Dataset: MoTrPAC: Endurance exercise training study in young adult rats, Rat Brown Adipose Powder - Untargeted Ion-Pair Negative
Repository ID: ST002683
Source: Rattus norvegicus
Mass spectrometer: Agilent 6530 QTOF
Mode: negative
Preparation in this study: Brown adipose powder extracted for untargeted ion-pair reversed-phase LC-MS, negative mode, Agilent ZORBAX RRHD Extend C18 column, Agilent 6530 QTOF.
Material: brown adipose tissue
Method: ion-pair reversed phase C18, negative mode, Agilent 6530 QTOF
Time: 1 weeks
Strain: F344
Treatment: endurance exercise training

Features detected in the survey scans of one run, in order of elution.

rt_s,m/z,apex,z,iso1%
921,424.344,4.2e3,-,-
921,608.357,4.1e3,-,-
921,205.083,4.0e3,-,-
921,569.344,3.7e3,-,-
921,1152.625,3.3e3,1,55
921,1067.187,3.3e3,1,34
921,381.247,3.1e3,-,-
921,570.343,2.5e3,-,-
921,581.477,2.5e3,-,-
921,566.367,2.4e3,-,-
921,1130.647,2.4e3,-,-
921,390.312,2.2e3,-,-
922,684.298,6.6e3,-,-
922,1094.651,3.5e3,-,-
922,742.272,3.2e3,1,49
922,704.298,2.5e3,-,-
922,1026.318,2.5e3,1,31
922,827.251,2.5e3,-,-
923,1058.603,1.1e4,1,59
923,321.210,8.0e3,-,-
923,966.639,6.6e3,1,43
923,1143.581,5.3e3,1,51
923,283.264,4.1e3,-,-
923,363.221,2.5e3,-,-
924,818.204,8.6e3,1,33
924,541.290,7.9e3,1,38
924,979.577,6.0e3,1,60
924,1064.555,4.3e3,-,-
924,645.277,3.7e3,-,-
924,622.372,3.6e3,-,-
924,547.321,2.7e3,-,-
924,560.379,2.7e3,-,-
925,1084.619,9.4e3,1,48
925,1104.685,9.4e3,1,53
925,662.366,6.5e3,1,35
925,665.340,6.1e3,1,40
925,1163.646,5.3e3,1,63
925,903.182,4.9e3,1,38
925,1169.597,4.4e3,1,53
925,506.324,3.5e3,-,-
925,609.355,3.2e3,-,-
925,437.290,3.0e3,-,-
925,529.431,2.5e3,-,-
926,753.292,1.2e4,1,34
926,729.386,9.4e3,1,35
926,774.566,8.4e3,1,49
926,435.252,5.4e3,-,-
926,748.550,4.7e3,1,42
926,498.248,3.9e3,-,-
926,1189.660,3.7e3,1,65
926,1052.335,3.6e3,1,45
926,613.287,3.5e3,-,-
926,988.160,3.4e3,1,30
926,388.253,2.4e3,-,-
926,630.377,2.4e3,1,46
926,417.224,2.2e3,-,-
927,338.195,1.1e4,-,-
927,923.247,8.2e3,1,39
927,1008.224,5.7e3,1,36
927,633.353,4.4e3,1,41
927,507.442,4.1e3,-,-
927,1093.201,3.8e3,-,-
927,821.434,3.5e3,-,-
927,420.199,3.0e3,-,-
927,231.943,2.7e3,-,-
927,1073.137,2.2e3,-,-
928,848.581,1.1e4,1,61
928,822.569,7.8e3,1,57
928,395.248,5.8e3,-,-
928,486.876,4.6e3,-,-
928,571.855,4.6e3,-,-
928,603.438,4.1e3,1,37
928,656.832,4.1e3,-,-
928,741.809,4.0e3,-,-
928,401.899,3.7e3,-,-
928,1178.177,3.3e3,-,-
928,491.239,2.6e3,-,-
929,511.304,9.3e3,-,-
929,655.474,8.2e3,1,52
929,494.214,3.5e3,-,-
929,678.457,3.1e3,-,-
929,414.294,2.6e3,-,-
929,497.186,2.4e3,-,-
930,1120.668,7.7e3,1,65
930,940.234,5.1e3,1,45
930,1179.630,4.4e3,1,55
930,949.542,4.3e3,-,-
931,766.300,7.5e3,1,27
931,439.275,5.2e3,1,34
931,763.327,4.7e3,1,46
932,241.217,6.4e3,-,-
932,1058.592,5.3e3,-,-
932,483.300,3.6e3,-,-
932,518.286,2.8e3,-,-
932,576.361,2.7e3,1,38
932,708.445,2.5e3,1,44
933,521.261,9.6e3,1,28
933,743.446,6.9e3,1,42
933,527.325,3.7e3,-,-
933,1143.570,2.8e3,1,44
933,740.471,2.7e3,1,55
933,499.278,2.7e3,-,-
934,1024.207,1.0e4,1,33
934,1109.185,7.2e3,1,36
934,606.239,5.9e3,1,29
934,782.569,5.2e3,1,39
934,1194.163,4.8e3,1,29
934,824.586,3.4e3,-,-
934,825.587,3.1e3,-,-
935,538.350,7.9e3,1,32
935,470.213,7.6e3,1,30
935,798.565,7.2e3,1,51
935,467.239,7.1e3,1,31
935,473.188,6.3e3,1,34
935,485.145,5.4e3,1,39
935,737.487,4.5e3,1,39
935,691.216,4.4e3,1,27
935,714.432,4.4e3,1,46
935,776.193,3.1e3,-,-
935,861.171,2.7e3,-,-
935,711.455,2.7e3,-,-
935,504.309,2.6e3,-,-
936,812.253,3.7e3,3,92
936,897.230,2.7e3,-,-
936,625.337,2.5e3,-,-
936,626.303,2.5e3,-,-
936,606.377,2.5e3,-,-
936,558.260,2.4e3,-,-
936,982.209,2.2e3,-,-
936,682.390,2.2e3,-,-
937,631.259,9.5e3,-,-
937,716.237,8.7e3,-,-
937,466.295,7.8e3,1,44
937,594.341,6.2e3,-,-
937,130.944,5.9e3,-,-
937,801.216,5.5e3,-,-
937,609.349,5.5e3,1,48
937,546.286,5.1e3,-,-
937,886.191,4.0e3,-,-
937,560.224,3.7e3,-,-
937,971.170,3.4e3,-,-
937,358.296,2.9e3,-,-
937,1056.146,2.5e3,-,-
937,636.384,2.3e3,-,-
937,815.156,2.2e3,-,-
938,605.455,1.2e4,1,44
938,475.247,9.1e3,1,30
938,656.313,5.1e3,1,29
938,645.201,3.5e3,-,-
938,681.258,3.3e3,-,-
938,699.385,3.2e3,1,36
938,650.370,2.4e3,-,-
939,632.257,9.6e3,1,26
939,788.581,8.8e3,1,46
939,717.233,8.7e3,1,29
939,596.282,6.1e3,-,-
939,802.211,5.9e3,1,30
939,826.269,5.2e3,1,32
939,887.189,5.1e3,1,28
939,911.247,4.4e3,-,-
939,972.165,3.9e3,1,33
939,1057.143,3.7e3,1,26
939,996.223,3.4e3,1,43
939,741.291,3.1e3,1,51
939,800.582,2.3e3,1,54
940,663.457,1.1e4,1,49
940,666.432,9.8e3,1,35
940,241.217,9.0e3,1,22
940,384.236,7.7e3,-,-
940,461.144,7.4e3,1,25
940,449.188,6.7e3,1,20
940,883.676,6.5e3,1,72
940,680.296,5.6e3,1,43
940,774.565,5.1e3,1,44
940,601.480,4.8e3,-,-
940,528.216,2.5e3,-,-
940,531.190,2.3e3,-,-
940,1142.120,2.2e3,-,-
941,443.239,8.9e3,1,28
941,609.526,4.8e3,1,47
941,765.274,3.1e3,-,-
941,381.262,2.5e3,-,-
941,850.250,2.4e3,-,-
941,935.230,2.2e3,-,-
942,316.921,5.6e3,-,-
942,544.282,3.9e3,1,56
942,567.343,2.7e3,-,-
942,613.337,2.5e3,-,-
942,433.289,2.3e3,-,-
943,571.854,1.2e4,-,-
943,741.809,1.1e4,-,-
943,486.876,1.0e4,-,-
943,826.786,1.0e4,-,-
943,911.764,8.9e3,-,-
943,401.898,8.5e3,-,-
943,416.285,7.8e3,-,-
943,631.470,7.4e3,1,34
943,996.741,7.1e3,-,-
943,626.349,5.6e3,1,41
943,1166.695,4.8e3,-,-
943,438.297,2.5e3,-,-
943,651.079,2.3e3,-,-
943,868.065,2.2e3,-,-
944,231.943,5.0e3,-,-
944,820.221,3.0e3,-,-
945,543.341,1.2e4,1,28
945,565.288,6.6e3,1,38
945,384.312,6.4e3,1,41
945,387.286,4.9e3,1,28
945,650.265,4.9e3,-,-
945,540.366,4.7e3,1,47
945,805.440,4.3e3,1,52
945,735.242,3.8e3,-,-
945,681.487,3.8e3,-,-
945,706.311,3.6e3,1,34
945,905.197,2.5e3,-,-
945,802.597,2.3e3,1,46
945,493.255,2.3e3,-,-
946,852.613,8.3e3,1,53
946,496.231,2.3e3,-,-
946,739.445,2.2e3,-,-
947,1108.714,9.6e3,1,61
947,1095.216,9.5e3,1,36
947,664.382,6.2e3,-,-
947,1193.691,5.7e3,1,51
948,1180.193,7.3e3,1,35
948,667.355,6.4e3,1,40
948,481.123,2.5e3,-,-
948,349.236,2.4e3,-,-
950,974.383,7.8e3,1,52
950,569.359,5.6e3,-,-
950,1059.362,3.7e3,1,49
950,596.355,3.5e3,1,59
950,613.338,2.7e3,1,53
950,1144.337,2.3e3,1,57
951,390.305,3.6e3,-,-
951,695.349,2.8e3,1,59
952,656.831,1.1e4,-,-
952,610.372,8.6e3,1,48
952,1081.718,6.4e3,-,-
952,701.399,3.5e3,-,-
952,578.347,2.9e3,1,39
952,877.496,2.5e3,1,46
952,566.380,2.2e3,1,41
953,755.447,4.9e3,-,-
953,712.439,4.1e3,1,46
953,800.392,3.1e3,1,37
953,250.145,3.1e3,-,-
953,692.446,2.5e3,-,-
954,1054.351,5.3e3,1,58
954,450.300,3.2e3,-,-
954,403.286,2.4e3,-,-
955,387.252,1.1e4,1,27
955,744.288,9.7e3,1,32
955,829.266,7.6e3,-,-
955,914.245,5.1e3,-,-
955,494.300,5.0e3,1,47
955,1075.154,5.0e3,-,-
955,489.356,4.6e3,-,-
955,999.222,4.2e3,-,-
955,1084.199,3.5e3,-,-
955,1160.130,3.5e3,-,-
955,141.017,3.1e3,-,-
955,205.084,3.0e3,-,-
955,821.449,2.4e3,1,82
955,1169.178,2.4e3,-,-
956,905.198,1.1e4,-,-
956,486.380,8.0e3,1,36
956,990.176,7.7e3,-,-
956,970.672,7.2e3,1,63
956,983.609,4.3e3,1,52
956,571.355,3.2e3,-,-
956,161.093,3.0e3,-,-
956,426.359,2.7e3,-,-
957,961.627,1.2e4,1,58
957,828.613,8.8e3,1,51
957,543.306,8.2e3,-,-
957,1173.628,7.7e3,1,54
957,1075.715,6.2e3,1,61
957,644.316,4.0e3,-,-
957,647.291,3.6e3,-,-
958,437.267,7.6e3,1,30
958,835.549,5.2e3,1,40
959,752.332,4.7e3,-,-
959,500.263,4.3e3,1,31
960,1190.720,9.0e3,1,53
960,749.359,5.4e3,1,45
960,558.332,5.3e3,1,51
960,1187.744,4.9e3,1,73
960,746.384,4.5e3,1,48
960,143.991,4.2e3,-,-
960,848.547,2.4e3,-,-
960,352.245,2.3e3,-,-
960,606.377,2.2e3,-,-
961,878.629,4.1e3,1,64
961,834.532,3.7e3,-,-
961,523.327,3.0e3,-,-
961,293.248,2.4e3,-,-
963,506.326,7.0e3,1,34
963,434.169,2.4e3,-,-
963,253.675,2.2e3,-,-
964,615.457,1.1e4,1,30
964,419.241,1.0e4,1,26
964,1056.818,5.0e3,1,85
964,811.677,4.7e3,1,43
964,618.433,4.5e3,1,41
964,945.578,3.8e3,1,38
964,630.388,3.0e3,-,-
964,948.553,2.9e3,1,51
964,942.603,2.5e3,1,42
964,504.218,2.2e3,-,-
965,422.214,1.2e4,1,18
965,437.144,6.5e3,1,19
965,425.188,4.7e3,-,-
965,608.393,4.7e3,1,33
966,549.344,4.5e3,1,39
967,611.369,8.2e3,-,-
967,130.944,4.5e3,-,-
967,612.357,4.3e3,-,-
968,1180.195,9.4e3,1,39
969,537.489,8.2e3,1,56
969,559.471,5.7e3,1,41
970,413.267,1.2e4,1,30
970,854.628,1.1e4,1,55
970,1096.221,4.3e3,1,41
970,663.537,2.6e3,1,61
970,498.246,2.5e3,-,-
971,613.521,5.1e3,1,39
971,685.518,4.4e3,-,-
971,717.504,3.6e3,1,43
971,686.522,3.2e3,-,-
971,530.232,3.1e3,-,-
971,720.480,2.7e3,1,48
971,939.738,2.4e3,-,-
971,651.448,2.2e3,1,52
972,445.255,9.5e3,1,24
972,463.159,8.9e3,1,24
972,667.489,8.9e3,1,39
972,670.463,7.7e3,1,31
972,886.614,5.1e3,1,47
972,889.723,4.8e3,1,52
972,889.589,4.3e3,1,50
972,533.206,3.3e3,-,-
972,940.742,2.4e3,-,-
973,451.204,7.8e3,1,23
973,611.544,4.0e3,1,50
974,771.479,5.3e3,1,41
975,460.184,2.6e3,-,-
976,684.347,2.4e3,-,-
977,634.269,7.8e3,1,34
977,719.247,7.3e3,1,32
977,804.225,6.2e3,1,29
977,578.351,5.6e3,1,39
977,889.203,4.6e3,1,37
977,974.180,3.6e3,1,35
977,546.316,3.1e3,-,-
977,1059.158,2.9e3,-,-
978,1144.134,2.9e3,-,-
978,552.348,2.7e3,-,-
979,373.296,5.4e3,1,29
980,494.306,4.8e3,-,-
981,569.356,5.1e3,1,40
981,418.299,2.7e3,-,-
981,566.381,2.4e3,1,42
982,492.320,3.4e3,1,37
982,391.291,2.4e3,-,-
983,708.327,4.9e3,1,39
983,793.305,2.7e3,1,36
984,445.369,8.9e3,1,30
984,444.316,3.7e3,1,45
985,596.393,7.4e3,1,37
985,604.364,4.8e3,-,-
985,443.249,2.6e3,-,-
986,392.241,9.1e3,1,23
986,389.268,7.8e3,1,31
986,684.346,4.4e3,1,29
986,854.301,3.0e3,1,45
986,390.312,2.7e3,-,-
986,769.324,2.4e3,-,-
987,386.327,5.2e3,1,30
987,467.287,2.9e3,-,-
989,357.280,8.1e3,1,26
990,852.543,5.0e3,1,45
990,466.329,2.8e3,1,33
992,351.252,4.9e3,-,-
992,354.227,4.0e3,-,-
994,445.368,4.8e3,-,-
994,772.513,4.5e3,-,-
994,493.328,2.9e3,-,-
994,494.328,2.8e3,-,-
995,851.540,1.2e4,-,-
995,571.372,4.6e3,1,33
995,848.562,4.1e3,-,-
995,748.486,3.5e3,-,-
995,568.397,2.5e3,1,39
995,716.459,2.2e3,1,42
996,459.330,4.0e3,1,38
996,877.556,3.9e3,1,49
999,572.313,3.2e3,1,43
1000,481.302,2.2e3,-,-
